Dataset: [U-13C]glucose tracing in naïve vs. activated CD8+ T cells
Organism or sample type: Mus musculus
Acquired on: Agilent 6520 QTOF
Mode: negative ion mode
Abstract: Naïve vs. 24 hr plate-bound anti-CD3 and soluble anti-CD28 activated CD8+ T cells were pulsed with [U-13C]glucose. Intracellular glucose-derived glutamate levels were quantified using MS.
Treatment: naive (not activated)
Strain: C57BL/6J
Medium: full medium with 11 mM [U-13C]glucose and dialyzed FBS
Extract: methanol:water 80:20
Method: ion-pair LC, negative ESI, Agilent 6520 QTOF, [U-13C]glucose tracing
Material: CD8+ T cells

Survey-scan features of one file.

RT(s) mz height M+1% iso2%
209 241.007 3.3e3 - -
209 391.011 2.4e3 - -
209 431.013 2.0e3 - -
209 497.024 1.4e3 - -
209 162.997 2.5e3 - -
209 311.009 1.5e3 - -
209 209.006 3.4e3 - -
209 307.005 2.5e3 18 -
209 349.018 1.9e3 - -
209 389.013 1.8e3 - -
209 223.013 1.5e3 - -
209 493.028 1.4e3 - -
209 507.018 1.3e3 - -
209 539.028 1.1e3 - -
210 257.004 2.1e3 - -
210 383.016 2.1e3 - -
210 369.016 1.8e3 - -
210 581.009 1.3e3 - -
210 515.025 1.3e3 - -
210 517.023 1.3e3 - -
210 142.994 1.2e3 - -
210 175.001 1.1e3 - -
210 329.008 2.0e3 - -
210 441.017 1.9e3 - -
210 283.006 1.9e3 - -
210 231.001 1.9e3 - -
210 511.025 1.3e3 - -
210 525.021 1.3e3 - -
210 379.008 2.0e3 - -
210 425.014 1.6e3 - -
210 453.023 1.6e3 - -
210 549.024 1.3e3 - -
210 373.012 2.7e3 - -
210 168.993 2.1e3 - -
210 212.994 1.9e3 - -
210 253.002 1.6e3 - -
210 186.994 1.5e3 - -
210 215.005 1.2e3 - -
210 316.936 1.1e3 - -
210 405.014 2.4e3 17 -
210 393.013 2.0e3 - -
210 345.009 1.8e3 - -
210 481.012 1.7e3 - -
210 483.020 1.4e3 - -
210 501.029 1.3e3 - -
211 317.007 2.9e3 - -
211 417.016 1.9e3 - -
211 347.009 1.6e3 - -
211 497.019 1.5e3 - -
211 577.030 1.2e3 - -
211 139.003 1.8e3 - -
211 229.000 1.7e3 - -
211 303.009 1.6e3 - -
211 151.000 1.5e3 - -
211 479.027 1.2e3 - -
211 230.998 2.0e3 - -
211 455.014 1.8e3 - -
211 435.016 1.7e3 - -
211 409.010 1.7e3 - -
211 229.005 1.6e3 - -
211 293.005 1.6e3 - -
211 457.019 1.6e3 - -
211 487.021 1.6e3 - -
211 261.004 1.2e3 - -
211 325.005 2.3e3 - -
211 321.012 2.1e3 - -
211 401.014 2.0e3 - -
211 218.994 2.0e3 - -
211 465.024 1.7e3 - -
211 100.999 1.6e3 - -
211 221.002 1.5e3 - -
211 314.942 1.1e3 - -
212 335.007 2.4e3 - -
212 315.007 1.9e3 - -
212 511.030 1.3e3 - -
212 197.004 1.2e3 - -
212 323.011 2.8e3 - -
212 273.015 2.3e3 - -
212 192.998 2.3e3 - -
212 343.008 2.0e3 - -
212 135.971 2.0e3 - -
212 239.000 1.7e3 - -
212 283.012 1.5e3 - -
212 175.006 1.1e3 - -
212 187.047 2.6e3 - -
212 247.004 2.1e3 - -
212 235.001 2.0e3 - -
212 465.020 1.5e3 - -
212 437.019 2.2e3 17 -
212 367.007 2.1e3 20 -
212 353.014 1.8e3 - -
212 443.015 1.6e3 - -
213 319.005 2.5e3 16 -
213 351.011 2.4e3 - -
213 331.011 2.2e3 - -
213 195.812 2.0e3 - -
213 397.016 1.8e3 - -
213 303.003 1.8e3 - -
213 207.006 1.6e3 - -
213 483.024 1.6e3 - -
